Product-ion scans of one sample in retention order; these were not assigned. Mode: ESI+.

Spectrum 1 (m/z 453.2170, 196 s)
291.1636	999
321.0753	580
295.0952	548
453.2143	435
131.1283	278
425.2185	277
157.1078	273
451.2040	181
293.0775	161
322.0797	152
296.1024	126
114.1016	104
85.0299	92
127.0386	80
244.0955	76
372.1893	74
277.0874	70
267.1029	62
262.1411	59
426.2275	58
292.1647	54
98.0600	49

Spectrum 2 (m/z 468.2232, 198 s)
306.1682	999
351.0850	405
325.1071	352
306.6700	347
468.2215	291
127.0394	268
157.1079	254
455.2264	242
131.1283	175
326.1126	134
307.1645	122
456.2191	107
352.0890	105
228.1160	85
98.0655	82
85.0278	81
145.0521	80
277.1382	72
158.1135	71
288.1170	69
465.2034	58
304.1241	54

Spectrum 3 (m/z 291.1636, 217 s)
278.0565	999
131.1304	456
157.1077	428
267.1011	321
235.0772	293
263.0685	273
279.0606	184
207.0794	181
114.1040	169
277.0839	165
236.0807	137
252.0784	125
98.0610	117
201.0546	117
147.0423	113
234.0654	99
265.0857	86
97.0770	85
250.0602	82
262.0622	78
175.0413	67
253.0825	60

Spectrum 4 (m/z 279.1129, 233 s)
261.1015	999
279.1122	916
233.1066	818
195.0556	295
182.0849	186
262.1060	185
219.0882	163
181.0755	145
234.1138	122
235.0778	121
131.1285	101
232.0997	89
265.0866	85
264.0720	83
160.0778	82
207.0838	70
236.0788	69
169.0763	59
243.0864	59
111.0455	58
218.0839	57
263.0726	57

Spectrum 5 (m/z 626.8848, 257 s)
624.0343	999
623.0346	396
625.0347	148
542.0102	99
520.8066	88
185.1664	64
477.9941	58
531.3224	55
183.1509	44
541.0043	42
560.0190	40
211.1433	39
624.2689	37
478.9924	37
625.2598	35
521.3112	33
623.9084	33
152.1032	31
86.0999	29

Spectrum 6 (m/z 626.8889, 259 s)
624.0336	999
623.0350	390
625.0355	153
542.0143	95
541.0116	61
477.9926	40
622.0293	39
289.9405	32
415.9809	32
560.0255	26

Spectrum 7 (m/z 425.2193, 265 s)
295.0962	999
425.2191	339
267.1024	223
263.0693	218
296.1001	191
277.0833	181
235.0748	113
149.0152	95
268.1035	88
175.0384	80
131.1267	71
207.0826	68
114.1023	60
236.0852	59
201.0591	55
278.0873	54
366.1746	50
264.0757	41
297.1064	40
253.0876	37
252.0813	36

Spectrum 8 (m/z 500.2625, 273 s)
184.0738	999
312.1211	265
104.1078	242
256.0935	180
326.1368	173
423.2418	145
466.2560	132
313.1230	91
451.2357	87
368.1804	83
105.1124	61
299.1107	50
467.2576	48
125.0013	46
177.0576	42
184.0440	40
294.1096	39
424.2483	38

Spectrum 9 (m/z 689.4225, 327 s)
425.3167	999
426.3198	309
455.3279	289
653.4019	147
175.1483	135
473.3372	130
456.3301	103
671.4106	99
689.4257	91
437.3172	90
491.3415	88
259.2056	86
509.3624	84
635.3898	78
654.3998	76
330.2787	69
241.1935	62
617.3833	59
427.3249	57
347.3106	57
672.4193	54
636.3962	48

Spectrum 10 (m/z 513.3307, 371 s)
513.3297	999
511.3052	68
401.2009	39

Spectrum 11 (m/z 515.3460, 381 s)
515.3466	999
513.3259	144
512.3229	62
403.2222	35
335.2191	28
345.1771	25
359.1927	25

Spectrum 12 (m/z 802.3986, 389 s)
337.2743	999
556.3025	996
557.3053	366
338.2782	247
538.2930	164
586.3142	151
604.3245	136
152.0713	132
140.0721	121
220.0370	116
206.1019	115
640.3503	92
539.2932	86
350.1472	79
294.0752	78
188.0926	72
558.3104	71
766.3693	70
802.3996	68
122.0616	66
170.0823	61
784.3833	52

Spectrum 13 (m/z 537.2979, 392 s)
481.2327	999
104.1073	224
482.2383	169
146.9827	140
335.2563	132
86.0974	77
184.0730	33
437.2045	33
164.9940	28
471.1805	28
481.1358	25
483.2365	25
500.3110	20
163.0118	20

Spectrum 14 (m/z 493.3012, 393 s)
493.3040	999
184.0741	287
120.0823	35
267.1511	25
219.1515	23
125.0012	23
86.0986	18
185.0762	18
475.2882	17

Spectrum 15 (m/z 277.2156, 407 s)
184.0746	999
104.1090	425
198.9691	400
93.0694	326
228.9787	304
172.9503	277
136.9291	270
124.9995	240
216.9792	224
154.9443	221
149.0121	218
95.0869	204
112.9924	198
190.9622	195
131.0023	181
180.9591	174
135.1193	155
109.1022	153
79.0556	150
139.0313	147
81.0716	129
86.0998	126

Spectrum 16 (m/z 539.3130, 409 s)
483.2480	999
104.1076	291
484.2527	158
146.9820	157
337.2731	130
502.3296	48
473.1982	42
86.0978	34
539.3099	34
337.2070	28
439.2224	27
184.0741	26
338.2765	21
509.7742	18
485.2541	16
503.3321	16
240.0986	15
502.2612	14
510.2765	13
164.9921	11
105.1110	11
359.2563	10

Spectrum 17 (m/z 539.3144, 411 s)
483.2488	999
104.1077	283
146.9821	185
484.2520	161
337.2749	128
86.0977	38
502.3308	37
473.2006	31
439.2285	28
537.3070	26
539.3168	21
337.1992	20
184.0710	19
338.2816	18
509.7749	17
105.1124	12
164.9922	11
502.2617	11
240.0968	11
485.2552	11
176.9927	10

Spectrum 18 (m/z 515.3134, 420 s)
459.2484	999
104.1078	288
313.2733	183
146.9814	143
460.2528	136
478.3283	59
184.0732	38
86.0983	37
515.3126	30
314.2778	26
415.2219	22
485.7761	20
461.2499	16
478.2604	13
479.3341	13
164.9931	12
198.9688	11
216.9813	11
240.1002	11
105.1100	11
486.2779	10

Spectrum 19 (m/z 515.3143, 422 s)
459.2480	999
104.1077	250
313.2740	185
146.9818	154
460.2515	132
86.0978	39
184.0719	32
314.2780	27
515.3142	24
415.2233	23
478.3317	22
216.9776	13
513.3187	13
105.1112	10
479.3307	10
461.2545	10

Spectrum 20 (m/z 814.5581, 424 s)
518.3220	999
459.2485	445
519.3250	287
104.1078	131
460.2519	101
520.3276	50
523.2358	23
184.0724	21
461.2566	15
313.2746	11

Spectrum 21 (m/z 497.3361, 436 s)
184.0736	999
495.3193	457
497.3376	265
104.1071	186
313.2722	96
125.0050	39
185.0749	33
479.3305	32

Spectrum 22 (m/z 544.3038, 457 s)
313.2743	999
134.0602	341
136.0755	299
306.0731	273
314.2763	273
544.3030	260
487.2812	112
152.0697	76
526.2992	74
232.0358	72
106.0661	66
344.2933	54
541.3401	52
464.3402	49
135.0638	38
288.0651	38
527.2997	30
542.3404	28
315.2820	26
239.2360	25
233.0415	25
247.2075	24

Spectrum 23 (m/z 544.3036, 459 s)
313.2746	999
487.2811	732
314.2769	292
544.3021	267
134.0602	250
526.2917	180
136.0775	164
247.2065	155
121.0659	136
488.2853	119
306.0742	119
341.3040	109
104.1081	104
291.2320	97
89.0599	94
133.0835	78
146.9827	72
232.0362	71
165.0895	68
106.0668	67
344.3007	64
464.3309	64

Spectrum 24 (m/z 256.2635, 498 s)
256.2621	999
88.0774	100
102.0917	100
149.0125	59
131.0034	41
214.2154	38
116.1074	31

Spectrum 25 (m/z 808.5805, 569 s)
184.0731	999
808.5817	599
146.9828	422
749.5044	329
625.5187	327
603.5339	198
626.5213	162
750.5155	147
604.5552	48
164.9930	43
185.0654	41
86.0994	39
751.5057	37
468.2600	35
265.2490	34
467.2577	34
504.3424	31
125.0010	27
603.4836	26

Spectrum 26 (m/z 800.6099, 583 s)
184.0737	999
659.5986	208
660.6049	107
185.0768	75
195.0027	55
661.5985	33
782.5574	20
337.2770	19
798.5560	18
603.5568	17
504.3394	17
783.5767	15

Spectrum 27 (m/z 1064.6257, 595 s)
599.5028	999
600.5070	342
818.5327	149
220.0359	131
601.5120	88
466.1353	78
1064.6270	75
819.5358	64
448.1209	52
152.0721	43
250.0490	35
430.1150	34
1028.6068	34
286.0716	31
867.5573	29
337.2750	26
350.1524	25
866.5359	25
268.0579	24
602.5099	21
1047.6260	20
1046.6152	20

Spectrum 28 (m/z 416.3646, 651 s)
151.0761	999
416.3650	340
150.0677	291
191.1073	281
152.0817	103
149.0223	75
177.0907	62
163.0768	45
164.0826	42
205.1211	35
413.3165	34
122.0718	29

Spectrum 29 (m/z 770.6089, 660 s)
262.2530	999
572.5422	307
280.2650	225
263.2554	222
590.5566	213
250.2532	117
573.5457	114
752.6009	102
574.5521	97
591.5554	81
753.6036	71
401.2894	47
233.2259	47
561.5432	44
560.5428	44
195.0020	43
245.2210	43
328.3191	36
251.2579	35
239.2373	32
184.0700	29
107.0859	28

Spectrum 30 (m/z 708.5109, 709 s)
607.3906	999
551.3274	891
663.4506	818
495.2673	628
664.4551	440
608.3929	369
552.3319	351
496.2654	194
609.3985	118
665.4543	76
439.2090	75
497.2708	57
708.5094	57
553.3325	56
663.3689	32
495.2019	27
440.2056	25
383.1319	18

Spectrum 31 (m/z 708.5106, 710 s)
607.3917	999
551.3298	821
663.4525	724
495.2675	719
664.4565	465
608.3907	355
552.3330	342
496.2713	265
439.1985	91
609.3972	80
553.3338	75
497.2749	65
495.2039	65
665.4579	54
440.2006	49

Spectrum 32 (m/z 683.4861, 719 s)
615.4941	999
616.4986	470
617.5026	68
495.2672	64
608.3963	55
90.9785	53
551.3302	51
679.4476	46

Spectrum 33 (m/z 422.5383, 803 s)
167.0221	999
131.0018	950
149.0127	912
355.1950	310
357.2058	291
164.9832	248

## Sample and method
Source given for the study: food metagenome
Acquired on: maXis
Study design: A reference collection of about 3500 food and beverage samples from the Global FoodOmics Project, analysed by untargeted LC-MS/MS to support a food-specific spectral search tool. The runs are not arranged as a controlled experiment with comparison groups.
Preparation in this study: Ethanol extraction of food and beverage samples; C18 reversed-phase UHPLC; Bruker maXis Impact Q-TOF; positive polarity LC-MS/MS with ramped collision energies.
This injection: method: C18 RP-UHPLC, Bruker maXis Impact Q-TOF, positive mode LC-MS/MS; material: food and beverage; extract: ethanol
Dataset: Global Foodomics dataset 3500
